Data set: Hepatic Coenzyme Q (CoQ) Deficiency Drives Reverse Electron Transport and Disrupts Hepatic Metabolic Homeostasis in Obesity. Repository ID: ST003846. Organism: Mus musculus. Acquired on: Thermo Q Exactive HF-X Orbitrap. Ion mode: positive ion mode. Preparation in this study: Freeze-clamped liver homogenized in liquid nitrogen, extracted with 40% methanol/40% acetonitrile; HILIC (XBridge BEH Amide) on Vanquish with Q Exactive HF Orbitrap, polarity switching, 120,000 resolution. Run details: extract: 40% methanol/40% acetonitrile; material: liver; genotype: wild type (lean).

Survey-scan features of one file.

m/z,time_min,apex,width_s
290.979,5.12,1.9e4,19
288.983,5.14,2.3e5,18
413.998,5.14,1.7e5,18
127.019,5.14,1.2e5,19
376.051,5.14,1.0e5,16
150.000,5.14,9.3e4,31
648.063,5.14,5.6e4,17
270.010,5.14,5.3e4,10
125.970,5.14,4.3e4,19
525.043,5.14,3.8e4,13
104.371,5.14,3.3e4,9
415.994,5.14,3.1e4,17
126.006,5.14,2.6e4,9
524.051,5.14,2.4e4,9
422.011,5.14,2.4e4,19
81.521,5.14,2.3e4,9
811.024,5.14,2.2e4,14
286.999,5.14,2.2e4,25
265.017,5.14,2.2e4,14
310.965,5.16,2.3e5,28
163.969,5.16,1.0e5,19
341.228,5.16,6.2e4,13
392.968,5.16,5.0e4,10
115.051,5.16,2.1e4,13
321.958,5.16,2.0e4,12
332.221,5.18,2.3e5,5
203.962,5.18,1.2e5,36
159.970,5.18,1.0e5,64
203.053,5.18,7.9e4,14
437.236,5.18,7.7e4,9
185.960,5.18,3.9e4,9
221.186,5.18,3.6e4,6
403.961,5.18,3.4e4,21
140.031,5.18,2.5e4,8
182.025,5.18,2.3e4,23
432.280,5.20,1.8e5,14
262.165,5.20,1.5e5,6
201.026,5.20,8.4e4,7
141.998,5.20,7.4e4,47
285.964,5.20,7.4e4,6
269.933,5.20,6.8e4,7
371.227,5.20,6.4e4,22
243.183,5.20,5.5e4,6
476.307,5.20,5.5e4,17
257.976,5.20,4.1e4,19
409.183,5.20,3.7e4,10
244.111,5.20,3.4e4,5
385.254,5.20,2.9e4,9
367.967,5.20,2.6e4,7
309.925,5.20,2.5e4,6
520.333,5.20,2.4e4,7
275.950,5.20,2.1e4,10
481.262,5.20,2.1e4,9
140.964,5.20,2.0e4,21
161.968,5.20,1.9e4,57
104.069,5.22,8.9e4,9
104.098,5.22,8.6e4,9
104.166,5.22,6.9e4,7
229.155,5.22,5.7e4,8
241.154,5.22,5.6e4,19
140.997,5.22,4.4e4,15
183.025,5.22,4.2e4,24
103.845,5.22,2.9e4,13
298.994,5.22,2.5e4,43
285.179,5.22,1.8e4,8
301.205,5.24,2.1e5,217
136.076,5.24,1.0e5,4
380.956,5.24,9.9e4,13
104.120,5.24,6.5e4,10
104.087,5.24,6.0e4,6
104.124,5.24,5.6e4,12
502.974,5.24,3.7e4,11
302.031,5.24,3.3e4,5
119.086,5.24,1.9e4,40
142.998,5.24,1.9e4,23
297.202,5.26,1.9e5,8
205.121,5.26,1.8e5,5
165.055,5.26,1.7e5,5
308.108,5.26,1.5e5,7
158.973,5.26,1.4e5,61
204.940,5.26,1.0e5,12
302.091,5.26,7.5e4,7
123.044,5.26,4.9e4,5
140.999,5.26,4.3e4,44
119.049,5.26,4.0e4,5
281.952,5.26,3.7e4,11
299.970,5.26,3.6e4,11
338.945,5.26,3.6e4,11
242.079,5.26,3.1e4,5
196.108,5.26,3.0e4,8
234.197,5.26,2.5e4,38
301.984,5.26,2.1e4,11
257.968,5.26,1.9e4,6
196.918,5.26,1.9e4,48
196.953,5.26,1.9e4,5
138.968,5.29,1.9e5,13
124.025,5.29,1.5e5,48
144.102,5.29,1.0e5,9
284.207,5.29,6.0e4,9
298.953,5.29,5.8e4,14
96.958,5.29,5.5e4,11
204.229,5.29,4.9e4,5
105.996,5.29,4.1e4,15
102.092,5.29,3.8e4,8
402.921,5.29,3.5e4,8
172.944,5.29,3.4e4,13
374.939,5.29,3.4e4,11
213.970,5.29,3.3e4,11
384.094,5.29,3.3e4,5
274.910,5.29,2.9e4,13
200.005,5.29,2.7e4,59
263.977,5.29,2.6e4,12
278.108,5.29,2.1e4,21
178.960,5.29,2.1e4,8
279.942,5.29,1.8e4,8
344.985,5.31,2.3e5,13
143.995,5.31,2.2e5,55
302.974,5.31,2.0e5,11
97.992,5.31,1.2e5,71
420.971,5.31,1.1e5,13
286.943,5.31,9.4e4,12
204.176,5.31,9.0e4,8
185.021,5.31,8.7e4,50
255.981,5.31,7.7e4,14
188.128,5.31,7.2e4,11
204.069,5.31,6.9e4,7
214.954,5.31,6.0e4,13
162.929,5.31,5.9e4,9
378.960,5.31,5.7e4,11
320.918,5.31,5.5e4,9
426.988,5.31,5.5e4,12
310.904,5.31,5.2e4,11
456.942,5.31,4.8e4,12
368.946,5.31,4.6e4,13
184.971,5.31,4.6e4,24
326.935,5.31,4.4e4,11
268.893,5.31,4.3e4,9
181.974,5.31,4.0e4,12
139.972,5.31,3.6e4,40
102.969,5.31,3.5e4,37
344.879,5.31,3.2e4,7
321.952,5.31,3.1e4,7
238.915,5.31,3.0e4,8
444.932,5.31,3.0e4,9
141.983,5.31,3.0e4,44
386.890,5.31,2.8e4,7
350.896,5.31,2.8e4,8
266.974,5.31,2.7e4,19
414.931,5.31,2.6e4,9
147.992,5.31,2.6e4,18
460.963,5.31,2.4e4,8
192.888,5.31,2.4e4,22
80.989,5.31,2.3e4,12
257.960,5.31,2.0e4,9
187.957,5.31,2.0e4,13
156.979,5.31,2.0e4,7
364.979,5.31,1.9e4,9
220.971,5.33,2.5e5,12
256.965,5.33,2.1e5,40
268.998,5.33,1.4e5,13
112.979,5.33,1.4e5,48
244.932,5.33,1.3e5,11
188.007,5.33,1.2e5,24
296.957,5.33,1.1e5,13
202.922,5.33,7.9e4,11
154.005,5.33,7.1e4,47
274.975,5.33,6.9e4,37
237.911,5.33,6.5e4,22
362.929,5.33,6.5e4,11
179.995,5.33,5.3e4,13
202.180,5.33,5.1e4,34
462.959,5.33,4.9e4,11
280.954,5.33,4.8e4,13
226.988,5.33,4.3e4,13
139.018,5.33,4.2e4,55
280.926,5.33,4.1e4,9
274.941,5.33,4.0e4,8
148.097,5.33,3.4e4,7
175.001,5.33,3.4e4,39
276.940,5.33,3.2e4,11
278.908,5.33,2.8e4,8
392.907,5.33,2.8e4,8
222.967,5.33,2.5e4,8
129.052,5.33,2.1e4,9
195.088,5.33,2.0e4,44
273.167,5.33,1.8e4,37
148.035,5.35,1.8e5,5
200.997,5.35,1.6e5,68
202.039,5.35,9.8e4,5
253.176,5.35,6.2e4,12
322.847,5.35,2.6e4,22
177.981,5.35,2.5e4,44
538.945,5.35,2.2e4,12
289.037,5.35,2.1e4,8
195.018,5.35,2.0e4,7
246.012,5.38,2.2e5,5
123.056,5.38,1.4e5,8
247.011,5.38,1.1e5,4
98.097,5.38,9.5e4,8
287.039,5.38,6.9e4,8
84.081,5.38,6.6e4,5
188.176,5.38,5.1e4,33
95.061,5.38,4.7e4,8
398.989,5.38,3.8e4,17
169.067,5.38,3.8e4,5
176.140,5.38,3.2e4,11
233.063,5.38,3.0e4,5
217.163,5.38,1.8e4,33
162.050,5.40,1.9e5,7
244.014,5.40,1.2e5,8
261.041,5.40,8.8e4,6
238.036,5.40,8.3e4,5
131.082,5.40,8.2e4,7
163.048,5.40,7.9e4,7
140.068,5.40,7.2e4,17
263.039,5.40,3.4e4,6
134.118,5.40,2.8e4,6
202.988,5.40,2.8e4,7
159.113,5.40,2.4e4,28
332.947,5.40,2.3e4,7
256.047,5.40,1.9e4,5
226.081,5.40,1.9e4,40
204.986,5.40,1.8e4,7
216.054,5.42,1.1e5,8
239.021,5.42,9.4e4,6
320.039,5.42,6.6e4,5
241.020,5.42,4.6e4,6
184.046,5.42,4.5e4,47
258.584,5.42,4.0e4,8
289.071,5.42,3.7e4,17
257.081,5.42,3.7e4,5
234.027,5.42,3.1e4,5
261.003,5.42,2.5e4,6
147.977,5.42,2.4e4,18
234.065,5.42,2.3e4,6
196.145,5.42,2.0e4,34
418.100,5.42,1.9e4,6
213.160,5.42,1.9e4,34
359.124,5.45,1.9e5,18
122.081,5.45,1.8e5,20
194.118,5.45,1.2e5,34
244.079,5.45,6.5e4,14
174.124,5.45,6.3e4,5
457.161,5.45,2.5e4,13
334.137,5.45,2.3e4,15
123.965,5.47,2.0e5,21
189.087,5.47,1.7e5,6
148.097,5.47,1.6e5,8
225.035,5.47,1.4e5,17
130.050,5.47,9.9e4,6
172.061,5.47,8.0e4,6
133.960,5.47,7.4e4,21
260.009,5.47,6.5e4,9
233.051,5.47,6.0e4,6
220.069,5.47,5.3e4,8
301.035,5.47,4.3e4,6
358.368,5.47,3.9e4,31
413.266,5.47,3.9e4,18
146.165,5.47,3.3e4,31
262.007,5.47,2.9e4,9
220.030,5.47,2.5e4,13
174.088,5.47,2.4e4,14
202.948,5.47,1.9e4,11
344.114,5.47,1.9e4,13
84.045,5.47,1.8e4,8
157.061,5.49,1.6e5,13
178.123,5.49,1.4e5,35
280.042,5.49,1.2e5,15
288.087,5.49,8.0e4,17
250.941,5.49,7.0e4,18
267.968,5.49,6.9e4,19
120.081,5.49,6.9e4,14
323.003,5.49,6.2e4,17
383.024,5.49,5.8e4,18
269.966,5.49,5.3e4,18
165.139,5.49,3.9e4,36
170.079,5.49,3.6e4,7
263.056,5.49,3.1e4,15
320.065,5.49,2.9e4,10
187.058,5.49,2.6e4,18
202.069,5.49,2.5e4,15
180.150,5.49,2.5e4,61
519.031,5.49,2.3e4,10
111.056,5.49,2.2e4,6
180.102,5.49,2.1e4,31
207.057,5.49,2.1e4,25
194.887,5.49,2.0e4,10
179.043,5.49,2.0e4,8
287.092,5.49,1.8e4,14
131.962,5.51,1.5e5,21
243.095,5.51,6.2e4,6
263.061,5.51,5.6e4,14
156.113,5.51,4.8e4,28
437.028,5.51,4.7e4,14
145.109,5.51,4.3e4,5
263.074,5.51,4.2e4,14
284.964,5.51,3.3e4,14
138.993,5.51,3.2e4,14
315.087,5.51,2.6e4,15
261.076,5.51,2.5e4,15
380.108,5.51,2.1e4,7
435.058,5.51,2.1e4,7
579.052,5.51,2.0e4,13
237.028,5.51,1.8e4,9
254.938,5.51,1.8e4,17
219.027,5.53,2.4e5,15
176.165,5.53,2.4e5,6
339.060,5.53,2.0e5,13
254.071,5.53,1.6e5,15
421.063,5.53,1.1e5,14
270.131,5.53,1.1e5,6
177.139,5.53,1.1e5,35
198.097,5.53,7.2e4,14
430.162,5.53,7.1e4,17
265.116,5.53,6.7e4,20
252.940,5.53,6.5e4,20
377.007,5.53,6.3e4,17
386.124,5.53,5.9e4,17
497.049,5.53,5.2e4,14
335.125,5.53,4.2e4,30
180.087,5.53,4.2e4,13
459.010,5.53,4.1e4,14
481.084,5.53,3.6e4,13
120.982,5.53,3.5e4,17
135.003,5.53,3.3e4,14
221.063,5.53,2.7e4,10
330.098,5.53,2.6e4,13
154.947,5.53,2.3e4,12
158.165,5.53,2.3e4,30
189.074,5.53,2.1e4,14
145.014,5.53,2.1e4,18
115.087,5.53,1.9e4,35
219.018,5.55,2.3e5,14
200.044,5.55,2.1e5,6
309.049,5.55,9.0e4,9
119.118,5.55,8.7e4,6
113.108,5.55,7.7e4,33
152.071,5.55,7.7e4,26
111.092,5.55,6.0e4,40
240.056,5.55,5.7e4,14
297.049,5.55,4.0e4,9
249.028,5.55,3.8e4,7
360.128,5.55,3.8e4,14
242.054,5.55,3.4e4,20
283.032,5.55,3.3e4,14
617.092,5.55,3.2e4,9
170.129,5.55,3.0e4,33
200.546,5.55,2.5e4,6
142.123,5.55,2.2e4,18
143.019,5.55,2.1e4,13
418.054,5.55,1.8e4,5
247.017,5.55,1.8e4,13
241.000,5.57,1.8e5,17
164.007,5.57,1.4e5,15
143.082,5.57,1.4e5,6
361.042,5.57,1.1e5,15
202.961,5.57,8.8e4,18
165.064,5.57,7.3e4,5
301.141,5.57,6.5e4,33
443.045,5.57,5.3e4,13
203.107,5.57,4.9e4,12
147.048,5.57,4.0e4,5
152.949,5.57,4.0e4,15
226.116,5.57,3.7e4,8
165.014,5.57,3.5e4,14
242.953,5.57,3.4e4,13
231.084,5.57,3.2e4,22
499.029,5.57,3.1e4,14
483.063,5.57,2.9e4,11
180.039,5.57,2.8e4,14
178.116,5.57,2.1e4,37
501.199,5.57,1.8e4,12
157.134,5.57,1.8e4,18
90.092,5.59,7.0e4,20
120.081,5.59,6.8e4,19
145.979,5.59,4.9e4,24
133.061,5.59,4.5e4,5
115.051,5.59,4.1e4,6
393.297,5.59,3.9e4,29
259.010,5.59,3.6e4,18
220.181,5.59,3.6e4,37
210.899,5.59,3.5e4,19
192.102,5.59,3.4e4,22
316.002,5.59,3.3e4,38
316.986,5.59,2.5e4,25
253.239,5.59,2.2e4,33
122.981,5.59,1.8e4,9
100.113,5.62,1.9e5,58
106.087,5.62,1.4e5,7
129.102,5.62,1.0e5,33
174.113,5.62,4.6e4,8
257.100,5.62,3.7e4,17
288.916,5.62,3.1e4,8
356.063,5.62,2.8e4,8
201.027,5.64,8.7e4,38
242.038,5.64,5.9e4,8
117.068,5.64,5.0e4,7
138.055,5.64,4.4e4,12
394.010,5.64,4.2e4,5
265.999,5.64,4.1e4,5
